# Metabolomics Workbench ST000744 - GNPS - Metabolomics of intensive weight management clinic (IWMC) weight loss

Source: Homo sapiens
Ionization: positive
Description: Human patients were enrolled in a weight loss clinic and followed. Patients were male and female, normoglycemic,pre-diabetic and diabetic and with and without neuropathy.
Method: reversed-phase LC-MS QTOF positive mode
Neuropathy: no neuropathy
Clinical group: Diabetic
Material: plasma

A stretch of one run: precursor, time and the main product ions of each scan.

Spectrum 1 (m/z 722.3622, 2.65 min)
86.074 ... 70,
86.097 ... 14,
184.073 ... 12,
582.899 ... 28,
618.226 ... 7,
631.146 ... 15,
637.301 ... 7,
637.313 ... 44,
639.292 ... 15,
659.406 ... 22,
662.252 ... 15,
662.270 ... 8,
664.466 ... 15,
705.467 ... 81,
722.366 ... 999

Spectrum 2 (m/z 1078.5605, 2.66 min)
119.085 ... 37,
397.205 ... 33,
411.182 ... 23,
531.270 ... 999,
548.293 ... 126,
1078.556 ... 519

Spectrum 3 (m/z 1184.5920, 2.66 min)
119.085 ... 22,
397.200 ... 51,
411.182 ... 26,
531.272 ... 999,
548.300 ... 115,
637.302 ... 123,
654.330 ... 57,
1184.596 ... 639

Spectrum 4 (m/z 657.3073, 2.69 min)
528.187 ... 36,
581.243 ... 36,
582.247 ... 30,
583.250 ... 81,
584.248 ... 253,
616.174 ... 121,
637.306 ... 87,
638.304 ... 84,
639.310 ... 55,
640.313 ... 999

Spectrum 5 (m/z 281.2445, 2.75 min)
121.026 ... 22,
122.032 ... 37,
123.034 ... 34,
149.024 ... 543,
150.026 ... 769,
151.029 ... 999,
205.090 ... 27,
206.091 ... 78,
207.091 ... 154,
245.222 ... 23,
263.237 ... 24,
281.247 ... 61

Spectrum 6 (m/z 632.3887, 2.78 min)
59.063 ... 13,
100.116 ... 15,
101.070 ... 12,
101.111 ... 33,
102.108 ... 17,
102.129 ... 184,
119.088 ... 23,
371.247 ... 7,
397.208 ... 7,
441.322 ... 19,
491.403 ... 18,
497.151 ... 8,
498.165 ... 14,
531.285 ... 18,
533.274 ... 22,
533.298 ... 20,
542.127 ... 28,
570.170 ... 41,
572.164 ... 30,
573.137 ... 9,
597.393 ... 13,
614.153 ... 30,
615.183 ... 16,
615.351 ... 7,
615.525 ... 17,
616.172 ... 11,
617.135 ... 7,
632.387 ... 999

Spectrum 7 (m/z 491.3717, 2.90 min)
59.064 ... 19,
89.062 ... 35,
99.113 ... 20,
101.105 ... 20,
133.085 ... 55,
146.094 ... 12,
155.096 ... 19,
177.107 ... 37,
177.122 ... 52,
183.044 ... 21,
199.123 ... 7,
221.140 ... 15,
243.151 ... 24,
313.321 ... 36,
353.221 ... 38,
362.208 ... 87,
362.228 ... 29,
403.348 ... 10,
419.368 ... 21,
431.252 ... 32,
435.173 ... 32,
456.338 ... 54,
473.403 ... 33,
474.336 ... 22,
482.862 ... 333,
482.898 ... 33,
489.811 ... 56,
491.373 ... 999

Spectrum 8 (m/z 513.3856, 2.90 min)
59.063 ... 53,
71.089 ... 18,
87.045 ... 28,
89.059 ... 79,
117.091 ... 17,
133.089 ... 93,
155.103 ... 20,
177.111 ... 78,
177.128 ... 29,
199.124 ... 34,
221.132 ... 52,
240.229 ... 85,
309.193 ... 38,
313.313 ... 76,
325.209 ... 73,
328.200 ... 88,
375.343 ... 21,
384.229 ... 79,
392.743 ... 75,
412.257 ... 44,
457.142 ... 23,
459.293 ... 23,
460.380 ... 23,
496.381 ... 24,
496.405 ... 48,
504.858 ... 136,
504.877 ... 219,
513.383 ... 999

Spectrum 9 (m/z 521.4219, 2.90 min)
59.060 ... 94,
103.086 ... 48,
165.165 ... 153,
187.149 ... 87,
189.165 ... 65,
223.167 ... 118,
240.162 ... 49,
245.221 ... 99,
252.195 ... 50,
279.230 ... 185,
280.235 ... 133,
349.311 ... 286,
361.285 ... 60,
391.357 ... 188,
419.312 ... 97,
440.381 ... 67,
468.379 ... 291,
468.404 ... 223,
485.389 ... 297,
485.410 ... 384,
486.396 ... 70,
486.418 ... 140,
503.390 ... 366,
503.411 ... 802,
504.270 ... 71,
504.311 ... 142,
504.408 ... 999,
504.432 ... 140

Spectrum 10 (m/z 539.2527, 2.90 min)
104.109 ... 10,
107.050 ... 31,
121.077 ... 9,
129.070 ... 7,
131.049 ... 12,
131.083 ... 24,
141.070 ... 9,
144.059 ... 13,
159.080 ... 199,
175.015 ... 51,
184.072 ... 19,
185.076 ... 9,
224.171 ... 8,
231.079 ... 47,
253.119 ... 41,
261.114 ... 13,
287.138 ... 7,
479.256 ... 9,
483.188 ... 81,
483.215 ... 14,
504.410 ... 33,
521.361 ... 8,
521.404 ... 17,
522.412 ... 46,
522.429 ... 8,
522.439 ... 17,
537.529 ... 7,
539.252 ... 999

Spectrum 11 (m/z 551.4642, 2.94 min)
59.065 ... 26,
237.187 ... 50,
265.212 ... 46,
279.234 ... 27,
389.361 ... 24,
401.356 ... 21,
417.363 ... 74,
487.437 ... 92,
491.328 ... 56,
497.422 ... 47,
497.448 ... 47,
515.450 ... 200,
516.456 ... 61,
533.456 ... 999,
534.284 ... 172,
534.470 ... 40,
551.465 ... 729

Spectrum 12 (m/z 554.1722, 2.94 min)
207.032 ... 73,
223.062 ... 213,
266.999 ... 147,
281.052 ... 178,
297.082 ... 37,
355.070 ... 600,
371.101 ... 999,
419.181 ... 43,
420.168 ... 24,
420.188 ... 57,
429.078 ... 27,
519.138 ... 43,
537.142 ... 48,
537.439 ... 51,
554.179 ... 273

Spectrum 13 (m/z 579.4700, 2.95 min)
59.063 ... 40,
301.140 ... 999,
543.478 ... 38,
561.486 ... 181

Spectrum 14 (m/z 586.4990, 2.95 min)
95.084 ... 17,
119.086 ... 22,
123.113 ... 25,
155.108 ... 31,
159.115 ... 17,
171.110 ... 20,
209.158 ... 19,
223.172 ... 27,
243.210 ... 43,
253.211 ... 28,
255.232 ... 22,
261.219 ... 40,
279.232 ... 752,
281.248 ... 19,
297.246 ... 205,
439.357 ... 28,
487.452 ... 55,
505.468 ... 41,
523.457 ... 19,
533.465 ... 97,
551.461 ... 201,
551.496 ... 34,
569.379 ... 27,
569.477 ... 328,
586.500 ... 999

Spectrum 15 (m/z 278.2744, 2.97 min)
98.974 ... 68,
121.031 ... 31,
149.022 ... 999,
158.013 ... 156,
205.084 ... 127,
218.060 ... 26,
243.118 ... 28,
260.155 ... 23,
261.242 ... 23

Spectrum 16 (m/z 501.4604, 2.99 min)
59.062 ... 887,
133.104 ... 28,
135.115 ... 85,
147.115 ... 118,
161.126 ... 31,
193.200 ... 67,
223.112 ... 109,
369.344 ... 999,
369.360 ... 946,
441.214 ... 204,
483.385 ... 107,
484.338 ... 107

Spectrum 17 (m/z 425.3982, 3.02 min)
59.066 ... 59,
83.089 ... 113,
89.062 ... 126,
97.097 ... 56,
111.113 ... 80,
125.132 ... 85,
149.020 ... 93,
172.979 ... 50,
177.110 ... 152,
179.178 ... 102,
221.188 ... 142,
239.200 ... 59,
296.172 ... 98,
324.220 ... 206,
324.233 ... 69,
365.315 ... 73,
384.247 ... 37,
389.361 ... 38,
389.391 ... 113,
390.273 ... 188,
390.328 ... 38,
390.354 ... 150,
407.249 ... 38,
407.345 ... 230,
407.383 ... 999,
408.335 ... 38,
416.808 ... 175,
425.400 ... 446

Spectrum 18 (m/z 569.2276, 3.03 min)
59.066 ... 8,
139.109 ... 7,
279.237 ... 9,
280.229 ... 14,
297.226 ... 5,
418.363 ... 9,
446.368 ... 10,
449.349 ... 10,
498.440 ... 27,
498.456 ... 7,
515.478 ... 7,
516.446 ... 61,
533.430 ... 7,
533.492 ... 18,
534.457 ... 154,
551.434 ... 7,
551.462 ... 5,
552.468 ... 101,
569.228 ... 999

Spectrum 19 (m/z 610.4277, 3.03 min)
151.075 ... 204,
175.076 ... 17,
194.067 ... 12,
417.371 ... 546,
441.364 ... 40,
482.374 ... 76,
529.459 ... 12,
539.377 ... 15,
557.381 ... 162,
575.396 ... 18,
575.470 ... 70,
593.385 ... 14,
593.416 ... 15,
593.470 ... 45,
593.492 ... 14,
610.426 ... 999

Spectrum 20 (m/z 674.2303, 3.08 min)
555.166 ... 26,
557.166 ... 34,
614.179 ... 572,
616.173 ... 999,
638.160 ... 29,
674.226 ... 339

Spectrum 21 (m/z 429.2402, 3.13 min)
59.064 ... 23,
83.085 ... 12,
97.102 ... 19,
125.132 ... 11,
140.145 ... 15,
165.091 ... 61,
175.148 ... 12,
264.247 ... 11,
281.245 ... 52,
296.266 ... 15,
309.248 ... 44,
309.283 ... 14,
323.220 ... 12,
327.208 ... 11,
328.216 ... 15,
358.362 ... 18,
362.323 ... 11,
376.370 ... 77,
380.321 ... 24,
383.328 ... 24,
393.359 ... 17,
393.369 ... 16,
394.376 ... 243,
411.381 ... 60,
412.228 ... 17,
412.349 ... 15,
412.397 ... 18,
429.240 ... 999

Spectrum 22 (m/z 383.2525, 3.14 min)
301.143 ... 131,
309.216 ... 21,
323.226 ... 999,
324.226 ... 30,
341.235 ... 43,
383.252 ... 885

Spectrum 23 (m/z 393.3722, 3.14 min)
57.071 ... 36,
95.084 ... 22,
97.102 ... 50,
111.121 ... 30,
133.101 ... 52,
137.137 ... 25,
149.024 ... 560,
150.026 ... 458,
151.028 ... 331,
161.133 ... 21,
167.034 ... 64,
168.044 ... 120,
175.143 ... 30,
197.150 ... 63,
206.091 ... 60,
233.226 ... 34,
279.158 ... 47,
280.151 ... 28,
280.167 ... 38,
281.163 ... 65,
351.304 ... 68,
351.324 ... 89,
352.312 ... 999,
357.341 ... 21,
375.318 ... 43,
375.377 ... 54,
393.370 ... 226

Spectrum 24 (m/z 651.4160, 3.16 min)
59.063 ... 42,
293.217 ... 6,
307.250 ... 24,
345.209 ... 14,
367.281 ... 70,
371.199 ... 6,
399.295 ... 79,
542.121 ... 6,
542.144 ... 8,
552.485 ... 8,
557.164 ... 9,
591.313 ... 7,
591.387 ... 6,
591.411 ... 32,
592.137 ... 13,
615.133 ... 5,
615.168 ... 68,
616.189 ... 6,
633.166 ... 10,
633.423 ... 7,
633.529 ... 19,
651.414 ... 999

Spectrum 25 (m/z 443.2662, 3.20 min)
309.210 ... 459,
323.226 ... 999,
324.229 ... 20,
341.230 ... 48,
383.250 ... 281,
443.260 ... 917

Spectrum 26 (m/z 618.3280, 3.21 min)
337.238 ... 6,
338.236 ... 7,
559.175 ... 7,
616.360 ... 5,
618.329 ... 999

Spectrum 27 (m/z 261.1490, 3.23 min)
98.975 ... 999,
99.978 ... 233,
139.999 ... 138,
140.011 ... 138,
141.006 ... 346,
158.990 ... 294,
159.031 ... 220,
159.118 ... 98,
160.002 ... 98,
160.033 ... 246,
201.073 ... 385,
226.151 ... 526,
261.152 ... 376

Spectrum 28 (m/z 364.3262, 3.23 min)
84.094 ... 20,
237.239 ... 22,
253.257 ... 39,
254.256 ... 46,
255.256 ... 76,
255.275 ... 21,
323.226 ... 999,
327.288 ... 52,
328.288 ... 25,
329.296 ... 513,
341.226 ... 21,
341.242 ... 28,
346.301 ... 29,
347.306 ... 371,
364.326 ... 122

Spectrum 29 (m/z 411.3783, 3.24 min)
59.064 ... 26,
71.089 ... 30,
93.070 ... 22,
95.089 ... 22,
149.023 ... 37,
189.160 ... 21,
197.130 ... 21,
245.228 ... 24,
263.239 ... 37,
281.247 ... 173,
299.264 ... 39,
329.244 ... 664,
351.307 ... 999,
393.364 ... 34,
411.383 ... 316

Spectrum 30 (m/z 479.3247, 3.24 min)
59.063 ... 241,
88.074 ... 16,
88.113 ... 165,
89.070 ... 11,
89.114 ... 42,
153.049 ... 9,
173.083 ... 13,
309.212 ... 67,
355.311 ... 18,
372.126 ... 7,
383.235 ... 24,
383.259 ... 29,
413.267 ... 39,
419.219 ... 104,
419.300 ... 15,
421.357 ... 20,
426.355 ... 15,
433.406 ... 10,
443.274 ... 61,
443.334 ... 26,
443.354 ... 28,
443.393 ... 31,
444.355 ... 10,
447.315 ... 21,
461.379 ... 26,
461.412 ... 60,
461.438 ... 16,
479.329 ... 999

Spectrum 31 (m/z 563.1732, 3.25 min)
117.010 ... 103,
147.021 ... 11,
249.219 ... 9,
285.164 ... 28,
285.175 ... 15,
305.250 ... 10,
311.039 ... 14,
323.229 ... 41,
339.252 ... 33,
383.252 ... 27,
415.383 ... 16,
443.180 ... 33,
443.286 ... 21,
481.225 ... 19,
503.201 ... 86,
503.223 ... 9,
503.294 ... 31,
507.100 ... 18,
527.471 ... 73,
527.499 ... 29,
533.162 ... 133,
533.183 ... 14,
533.201 ... 14,
545.439 ... 14,
545.470 ... 9,
545.495 ... 130,
561.632 ... 19,
563.172 ... 999

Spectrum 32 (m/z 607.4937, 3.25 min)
59.063 ... 24,
165.099 ... 23,
301.143 ... 999,
323.228 ... 350,
329.241 ... 783,
341.236 ... 22,
431.394 ... 33,
547.238 ... 40,
547.298 ... 24,
589.455 ... 29,
589.492 ... 51,
590.382 ... 24,
607.498 ... 496

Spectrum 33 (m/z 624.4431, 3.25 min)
165.091 ... 337,
317.120 ... 37,
341.127 ... 34,
346.227 ... 20,
431.386 ... 917,
589.422 ... 20,
606.478 ... 32,
606.527 ... 20,
607.397 ... 51,
607.428 ... 124,
624.447 ... 999

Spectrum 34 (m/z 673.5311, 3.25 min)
329.242 ... 999,
367.278 ... 175,
389.256 ... 46,
613.391 ... 38,
613.420 ... 65,
613.483 ... 53,
613.505 ... 87,
613.525 ... 76,
614.163 ... 27,
616.179 ... 65,
631.521 ... 25,
638.475 ... 27,
671.379 ... 49,
673.533 ... 995

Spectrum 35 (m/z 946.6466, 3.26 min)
367.287 ... 70,
601.361 ... 39,
601.392 ... 31,
601.412 ... 23,
602.357 ... 999,
602.403 ... 47,
645.446 ... 24,
661.131 ... 66,
886.399 ... 38,
886.443 ... 28,
886.593 ... 47

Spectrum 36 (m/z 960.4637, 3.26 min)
615.414 ... 65,
616.181 ... 999,
616.400 ... 86,
617.174 ... 719,
617.210 ... 170,
618.166 ... 139,
618.198 ... 328,
618.226 ... 65,
674.237 ... 260,
675.216 ... 68,
675.238 ... 464,
676.120 ... 23,
676.214 ... 272,
676.264 ... 238,
676.452 ... 45,
900.308 ... 52,
900.473 ... 105,
900.558 ... 105,
943.650 ... 107

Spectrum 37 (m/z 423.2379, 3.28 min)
59.066 ... 66,
81.070 ... 39,
145.094 ... 78,
147.114 ... 105,
149.021 ... 53,
214.987 ... 285,
283.125 ... 291,
323.219 ... 999,
341.204 ... 160,
346.024 ... 281,
363.216 ... 309,
363.237 ... 206,
382.230 ... 127,
382.269 ... 338,
391.314 ... 86,
405.232 ... 479,
405.268 ... 44,
405.359 ... 566,
405.397 ... 65,
406.345 ... 174,
423.240 ... 826

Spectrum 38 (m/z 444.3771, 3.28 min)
59.065 ... 254,
59.086 ... 19,
143.069 ... 30,
185.119 ... 92,
185.140 ... 46,
267.271 ... 97,
297.252 ... 87,
309.207 ... 30,
310.214 ... 119,
323.225 ... 262,
323.237 ... 46,
324.227 ... 901,
366.292 ... 32,
381.372 ... 99,
383.277 ... 132,
384.255 ... 285,
384.294 ... 157,
409.359 ... 111,
409.381 ... 77,
427.372 ... 131,
444.378 ... 999

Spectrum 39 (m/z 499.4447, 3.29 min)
59.062 ... 200,
171.143 ... 80,
177.093 ... 27,
255.228 ... 146,
338.194 ... 186,
338.213 ... 75,
349.221 ... 76,
373.983 ... 39,
413.277 ... 82,
431.393 ... 84,
446.367 ... 514,
446.402 ... 214,
464.363 ... 219,
464.390 ... 999,
464.414 ... 128,
481.229 ... 356

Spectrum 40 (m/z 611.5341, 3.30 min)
59.062 ... 85,
149.131 ... 25,
221.163 ... 15,
279.233 ... 25,
280.224 ... 22,
281.052 ... 17,
295.227 ... 62,
296.226 ... 13,
297.248 ... 30,
314.238 ... 18,
333.120 ... 14,
355.073 ... 14,
442.388 ... 21,
483.380 ... 16,
491.341 ... 55,
511.303 ... 17,
540.461 ... 29,
548.446 ... 17,
548.472 ... 29,
551.355 ... 46,
552.292 ... 23,
553.399 ... 77,
558.467 ... 82,
576.471 ... 127,
594.405 ... 24,
594.490 ... 147,
609.605 ... 18,
611.529 ... 999

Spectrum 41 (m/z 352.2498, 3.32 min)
59.061 ... 23,
74.098 ... 999,
88.110 ... 28,
149.026 ... 91,
191.191 ... 41,
279.115 ... 66,
352.249 ... 511

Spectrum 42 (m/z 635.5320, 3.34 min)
59.062 ... 100,
337.200 ... 41,
355.210 ... 91,
357.202 ... 10,
465.208 ... 9,
500.158 ... 13,
573.174 ... 34,
593.465 ... 7,
600.462 ... 13,
617.192 ... 7,
618.144 ... 10,
618.172 ... 34,
618.192 ... 25,
633.507 ... 20,
635.532 ... 999

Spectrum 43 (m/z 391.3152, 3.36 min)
71.088 ... 34,
113.133 ... 27,
149.023 ... 999,
167.034 ... 141,
261.148 ... 30,
279.159 ... 89

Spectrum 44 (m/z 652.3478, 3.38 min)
59.065 ... 7,
88.113 ... 106,
261.111 ... 15,
353.247 ... 5,
374.332 ... 5,
484.114 ... 6,
543.142 ... 12,
592.363 ... 20,
592.429 ... 48,
593.155 ... 6,
594.357 ... 6,
599.488 ... 8,
611.410 ... 7,
616.172 ... 32,
616.193 ... 7,
617.499 ... 31,
635.288 ... 10,
635.310 ... 10,
635.383 ... 7,
635.453 ... 5,
652.355 ... 999

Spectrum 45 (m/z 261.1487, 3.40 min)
98.974 ... 999,
99.980 ... 221,
139.997 ... 53,
141.004 ... 106,
158.994 ... 282,
159.036 ... 254,
160.001 ... 28,
201.031 ... 333,
202.110 ... 127,
220.097 ... 66,
243.092 ... 140

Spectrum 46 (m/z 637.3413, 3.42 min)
59.062 ... 155,
89.060 ... 87,
133.084 ... 67,
165.027 ... 75,
177.111 ... 179,
221.140 ... 65,
241.067 ... 68,
297.117 ... 75,
353.190 ... 517,
393.083 ... 188,
525.173 ... 99,
525.206 ... 150,
575.144 ... 70,
577.364 ... 70,
581.266 ... 999,
601.413 ... 89,
628.953 ... 617

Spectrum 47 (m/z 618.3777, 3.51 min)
88.113 ... 142,
281.246 ... 13,
338.239 ... 22,
455.352 ... 14,
499.167 ... 12,
500.171 ... 12,
506.209 ... 26,
531.274 ... 34,
557.149 ... 20,
558.161 ... 13,
558.184 ... 13,
559.165 ... 212,
583.486 ... 21,
601.438 ... 35,
601.493 ... 13,
601.523 ... 17,
603.152 ... 31,
609.919 ... 21,
618.377 ... 999

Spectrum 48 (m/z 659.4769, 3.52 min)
87.053 ... 12,
117.091 ... 12,
129.099 ... 12,
133.082 ... 15,
199.126 ... 9,
269.130 ... 9,
269.141 ... 11,
301.143 ... 17,
381.297 ... 26,
413.274 ... 13,
553.278 ... 15,
559.145 ... 11,
599.203 ... 12,
599.444 ... 46,
599.473 ... 24,
601.484 ... 28,
618.148 ... 13,
618.181 ... 71,
618.203 ... 13,
618.419 ... 32,
621.435 ... 20,
623.394 ... 40,
623.444 ... 46,
623.462 ... 33,
642.351 ... 8,
642.507 ... 12,
650.971 ... 45,
659.476 ... 999

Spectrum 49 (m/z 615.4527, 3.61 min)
133.087 ... 7,
245.226 ... 10,
246.233 ... 9,
263.240 ... 13,
264.238 ... 12,
279.228 ... 7,
280.233 ... 9,
281.248 ... 46,
282.250 ... 42,
299.260 ... 17,
300.260 ... 19,
317.269 ... 26,
318.271 ... 27,
319.224 ... 12,
335.192 ... 14,
413.262 ... 11,
534.492 ... 19,
555.158 ... 7,
555.311 ... 7,
556.168 ... 29,
557.160 ... 25,
562.491 ... 33,
571.287 ... 7,
580.501 ... 41,
597.472 ... 7,
598.513 ... 96,
606.942 ... 30,
615.449 ... 999

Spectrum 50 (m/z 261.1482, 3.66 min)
82.999 ... 141,
98.976 ... 999,
99.976 ... 51,
99.980 ... 232,
99.985 ... 103,
140.004 ... 670,
141.002 ... 61,
158.996 ... 260,
159.029 ... 357,
159.996 ... 130,
160.040 ... 195,
200.933 ... 292,
200.964 ... 73,
201.061 ... 292,
243.177 ... 401

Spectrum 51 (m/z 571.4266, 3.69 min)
59.064 ... 20,
133.086 ... 40,
221.134 ... 19,
255.228 ... 39,
280.228 ... 18,
281.242 ... 50,
293.215 ... 42,
321.243 ... 27,
413.267 ... 262,
433.334 ... 147,
433.357 ... 32,
436.777 ... 31,
451.345 ... 296,
490.467 ... 162,
500.453 ... 71,
508.476 ... 128,
508.493 ... 29,
511.283 ... 36,
511.347 ... 44,
511.372 ... 89,
511.393 ... 60,
518.468 ... 146,
536.481 ... 62,
553.481 ... 36,
554.490 ... 184,
562.916 ... 49,
562.940 ... 46,
571.429 ... 999
